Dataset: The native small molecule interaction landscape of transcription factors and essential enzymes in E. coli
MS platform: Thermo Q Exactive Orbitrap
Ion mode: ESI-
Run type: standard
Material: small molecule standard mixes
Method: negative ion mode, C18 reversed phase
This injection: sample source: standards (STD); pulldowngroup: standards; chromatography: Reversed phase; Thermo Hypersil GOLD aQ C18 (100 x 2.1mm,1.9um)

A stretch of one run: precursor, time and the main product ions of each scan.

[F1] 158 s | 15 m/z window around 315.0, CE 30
m/z	INTENSITY
52.9075	153
57.0330	237
63.3798	172
71.0363	179
71.9320	206
75.8242	179
87.0072	282
88.4203	164
90.1582	180
111.9254	194
118.9654	283
124.5069	199
141.7438	212
146.9599	999
174.9553	529
183.0111	309
206.2531	208
236.9055	506
274.3393	236
288.8818	529
290.8794	354

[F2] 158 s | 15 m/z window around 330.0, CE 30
m/z	INTENSITY
53.5419	400
55.1532	456
56.9419	367
57.4193	372
60.6750	414
63.3313	390
68.9943	455
70.2225	403
84.5627	474
87.0075	450
87.6206	401
91.7555	780
143.1575	483
146.9597	999
174.9258	444
174.9551	665
199.9794	545
210.9036	665
238.9021	590
252.8786	918

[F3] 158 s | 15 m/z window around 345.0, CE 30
m/z	INTENSITY
50.7576	254
63.5627	318
66.1381	308
71.1520	291
71.1750	315
96.2741	377
118.9649	340
120.3815	331
142.4054	343
146.9603	356
148.1221	360
180.9654	587
192.5555	344
238.9395	370
266.9359	501
267.4213	374
303.1592	415
306.0303	828
310.9240	999
316.8700	392

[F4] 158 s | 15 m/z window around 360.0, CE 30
m/z	INTENSITY
53.7444	228
54.5779	208
59.6229	203
60.9241	235
70.3785	246
81.0284	266
87.0071	235
90.6555	241
146.9602	313
157.8358	260
191.5455	254
191.7525	237
196.9428	528
236.9062	785
264.9007	775
273.5618	299
280.8947	287
308.8930	389
326.9010	999

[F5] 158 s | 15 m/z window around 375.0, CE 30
m/z	INTENSITY
58.0698	275
64.1287	284
65.1821	299
74.0389	295
74.6420	298
76.1528	357
76.9605	337
91.7558	739
118.9654	405
146.9601	999
159.8944	389
173.1207	374
174.9553	762
226.5175	383
230.9885	346
250.9189	545
264.8991	387
295.8721	384
322.8410	380
326.9015	470
331.8400	421

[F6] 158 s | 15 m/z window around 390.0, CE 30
m/z	INTENSITY
55.3502	382
56.3805	439
64.2370	435
78.7083	489
112.6319	470
120.9861	469
127.6824	499
146.9600	970
148.9558	774
174.9551	999
204.3567	512
210.9035	640
276.1716	574
312.0896	613
319.8844	529
330.8799	962
357.9312	592

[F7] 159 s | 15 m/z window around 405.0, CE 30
m/z	INTENSITY
52.6798	177
52.8299	154
54.0751	159
54.9902	156
70.0126	184
79.1049	206
79.3796	164
85.0283	180
90.7440	202
120.9604	360
146.9597	999
148.9559	662
174.9553	590
278.9146	352
352.3753	212
378.3103	246

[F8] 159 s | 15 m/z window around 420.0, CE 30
m/z	INTENSITY
55.5299	151
57.2689	150
57.8349	147
58.4816	171
98.1171	171
116.8597	191
136.9316	253
146.9602	999
146.9704	152
164.9267	234
166.3581	159
174.9551	745
204.2766	179
298.4322	211
361.9294	228
394.8721	234

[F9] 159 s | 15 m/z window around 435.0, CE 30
m/z	INTENSITY
59.8129	167
73.6124	163
73.6532	184
136.2238	186
146.9598	999
174.9552	861
304.9130	190
382.8609	259
410.8538	330

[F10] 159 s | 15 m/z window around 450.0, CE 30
m/z	INTENSITY
51.0169	254
52.1725	246
56.5624	257
63.4886	254
67.7377	273
76.2100	289
81.0339	307
85.3149	298
96.2189	303
129.4285	339
142.3716	318
146.9603	999
174.9551	482
203.8781	316
243.8593	300
432.7948	317
437.8422	355

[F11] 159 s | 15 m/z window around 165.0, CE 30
m/z	INTENSITY
68.9943	797
72.9916	87
102.9873	80
104.9856	30
115.0751	999
116.0783	75
116.9271	381
117.9271	49
118.9649	78
119.0488	96
130.9823	92
132.9805	66
136.9311	146
138.9279	43
142.9236	67
144.0442	26
146.9597	32
147.0440	269
148.0473	29
154.9464	58
159.0651	349
160.0682	35
160.8411	95
160.9344	41
162.8382	73
163.8390	113
164.8353	40
165.0546	100

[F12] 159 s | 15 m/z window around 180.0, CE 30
m/z	INTENSITY
68.9944	24
90.9697	22
112.9842	26
118.9649	643
146.9600	999
147.9635	28
150.9528	33
154.9462	105
174.8277	20
174.9551	62
177.0181	65

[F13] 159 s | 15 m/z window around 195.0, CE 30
m/z	INTENSITY
57.0333	162
58.9934	124
59.0125	160
61.9871	311
79.9561	126
102.9477	126
107.0364	169
116.9276	133
135.0436	189
137.0961	132
139.1119	729
143.9318	158
146.0602	161
146.8627	179
148.0417	143
150.9144	577
153.9135	371
155.1066	623
160.8416	389
162.8388	398
168.9254	150
168.9625	256
170.9367	282
170.9986	999
172.8855	326
172.9335	135
183.1022	247
194.9054	340

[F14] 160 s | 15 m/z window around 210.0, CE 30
m/z	INTENSITY
57.0331	66
59.0123	100
79.9558	113
107.0362	173
116.9268	156
134.9593	66
141.9272	57
142.9238	280
143.9244	54
144.0078	293
152.9701	164
160.9346	119
168.9032	60
170.9986	640
172.0020	89
177.9020	134
180.9650	999
181.9656	247
182.9621	177
186.9145	148
196.9905	81
197.9908	107
202.9964	121
204.0295	136
205.9911	154
206.9965	229
207.0149	56
208.9611	62

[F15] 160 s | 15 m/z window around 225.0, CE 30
m/z	INTENSITY
94.9791	46
99.0073	391
107.0362	155
134.0235	741
135.0269	50
152.9326	59
157.0285	56
161.0468	110
163.0626	787
164.0664	111
168.9480	54
170.9434	67
177.9020	67
178.0865	110
178.9317	333
180.9283	60
184.8767	43
185.8742	46
196.9426	999
197.9439	51
198.9376	143
200.9351	54
201.0062	51
204.0654	225
205.0693	44
222.0757	229
223.0806	56
224.9377	90

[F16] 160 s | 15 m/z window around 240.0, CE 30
m/z	INTENSITY
68.9942	192
79.9560	211
87.0074	291
116.9270	999
142.9236	235
146.9602	347
150.9146	549
153.9128	185
166.9643	181
168.9251	223
172.0400	174
173.0229	250
174.9549	176
178.9316	226
181.1591	177
194.9053	287
194.9264	657
196.9257	235
196.9423	901
210.9589	527
211.0396	353
212.9373	328
213.0551	512
214.9145	202
225.1497	232
236.9856	225
239.0351	424
240.0414	310

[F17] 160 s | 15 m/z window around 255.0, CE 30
m/z	INTENSITY
59.0124	193
65.0019	210
79.9559	221
86.0596	247
99.0072	999
102.9870	222
104.9831	177
112.0391	659
118.9652	218
120.9607	237
130.0494	180
143.0491	219
146.9597	581
148.9558	190
150.0910	268
174.9552	287
210.9038	924
212.9000	557
219.8451	272
221.8421	333
222.9241	205
232.9460	176
237.9930	152
238.8987	624
240.8976	159
250.1072	522
255.0307	324
255.2329	619

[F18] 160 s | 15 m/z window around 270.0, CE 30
m/z	INTENSITY
59.0125	56
77.7405	50
79.9559	155
87.0073	88
91.7556	70
104.9831	85
110.9320	76
118.9649	328
120.9607	64
130.9826	64
132.9797	73
136.9313	120
138.9273	230
146.9600	999
164.9262	130
174.9549	639
183.0110	83
192.9328	79
210.9031	81
212.8986	56
214.7739	51
220.9292	160
238.8969	63
239.0342	140
241.0500	101
248.9234	171
257.0467	74
269.0464	65

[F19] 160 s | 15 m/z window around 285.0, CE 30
m/z	INTENSITY
51.7289	40
53.8582	50
55.5758	43
59.0124	67
79.9558	98
101.6761	53
102.9873	80
111.0299	48
115.2909	46
117.2033	49
118.9650	203
120.9604	452
123.5887	60
130.9822	454
131.3552	50
132.9802	127
146.9600	999
148.9560	217
158.9774	107
160.9762	72
174.9550	708
183.0109	242
194.9292	67
222.9256	83
226.6524	52
250.9189	72
283.2643	100
285.0797	394

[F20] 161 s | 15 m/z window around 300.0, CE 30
m/z	INTENSITY
118.9651	166
136.9314	70
138.9282	23
146.9600	999
164.9267	40
166.9235	21
174.9550	600
175.9586	24
230.0135	31
258.0084	22
267.0214	22

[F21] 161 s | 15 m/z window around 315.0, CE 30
m/z	INTENSITY
50.0097	187
54.4314	189
57.0333	220
62.6315	210
64.8566	230
72.2759	280
74.4724	243
118.9648	283
139.3262	233
142.2692	281
146.9601	999
147.4298	262
166.5784	282
167.3334	261
174.9555	933
183.0112	396
236.9056	721
264.8994	327
277.7720	303
288.8826	462
290.8782	609

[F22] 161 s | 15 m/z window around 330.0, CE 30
m/z	INTENSITY
50.8733	254
57.0330	318
62.5648	259
68.9943	999
73.4598	244
89.9571	240
91.7618	584
97.0645	353
99.1530	315
101.7419	342
104.9007	300
123.6144	287
136.9304	294
146.9594	372
165.7193	295
166.9928	533
270.8740	480

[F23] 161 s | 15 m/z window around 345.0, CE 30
m/z	INTENSITY
50.1428	261
52.9371	263
54.8192	283
56.6298	270
57.2084	264
61.3567	293
61.4372	355
67.8282	324
71.0129	382
80.6236	288
175.7081	343
180.9645	720
185.5101	378
213.4252	353
220.9286	720
235.5809	381
282.9273	422
306.0309	999
310.9243	666
341.1389	502

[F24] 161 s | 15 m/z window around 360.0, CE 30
m/z	INTENSITY
54.2200	234
57.0074	207
60.1229	185
72.9607	217
84.8097	243
91.7621	432
99.1796	239
101.5264	227
105.4332	216
109.0926	230
114.3750	214
146.9598	489
154.1995	259
160.9584	221
196.9426	495
197.7575	236
236.9060	999
258.0078	254
264.7036	231
264.9016	803
308.8911	455
326.9014	767
334.9102	296

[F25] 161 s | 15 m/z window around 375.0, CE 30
m/z	INTENSITY
51.7826	514
55.4325	501
60.4181	518
69.1053	575
86.1985	627
107.6092	524
107.6939	534
110.2950	602
123.2856	624
144.2450	743
146.9601	999
157.1624	677
174.9551	885
191.1532	744
211.2240	676
222.9245	812
236.9053	818
254.4095	765
308.8943	690
314.8997	787

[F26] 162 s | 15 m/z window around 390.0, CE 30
m/z	INTENSITY
58.3221	369
73.9659	427
76.3572	456
91.7544	494
101.3143	427
107.5097	581
126.8438	420
146.9596	699
148.9558	470
161.0227	429
166.8085	440
169.2947	478
174.9547	855
176.1833	447
218.1823	440
224.1788	485
230.0134	840
330.8793	999
331.2923	433
332.7162	501

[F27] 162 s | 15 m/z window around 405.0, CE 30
m/z	INTENSITY
51.6447	221
58.1495	254
69.0465	237
70.5590	291
120.9611	348
146.9599	886
148.9557	999
148.9672	264
156.1903	283
174.9557	721
200.9778	275
222.9225	283
278.9132	313
287.8958	319
290.4641	265
355.7812	315

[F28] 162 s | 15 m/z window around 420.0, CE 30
m/z	INTENSITY
67.6732	184
67.9738	176
77.8154	165
146.9606	999
148.9563	230
164.9254	250
174.9554	850
230.0132	220
258.0072	354
264.9018	356
313.0878	183
394.8029	208

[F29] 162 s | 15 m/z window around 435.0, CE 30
m/z	INTENSITY
55.5124	124
57.2576	144
67.4230	120
69.7103	119
72.0776	119
98.0937	138
130.0648	183
146.9599	999
174.9549	786
197.0975	149
213.5886	159
230.0138	765
258.0078	757
259.0126	162
337.9165	137
356.1514	155
372.8749	159
382.8593	333
387.9680	251

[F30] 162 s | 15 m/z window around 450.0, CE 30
m/z	INTENSITY
51.7798	309
56.3207	350
57.3037	377
69.6778	533
73.8791	369
83.5316	364
88.5434	366
89.0999	452
102.6853	415
121.5150	476
140.1018	389
146.9605	999
174.9550	748
202.0476	432
223.2726	408
258.0072	491
385.5921	451
410.7238	394
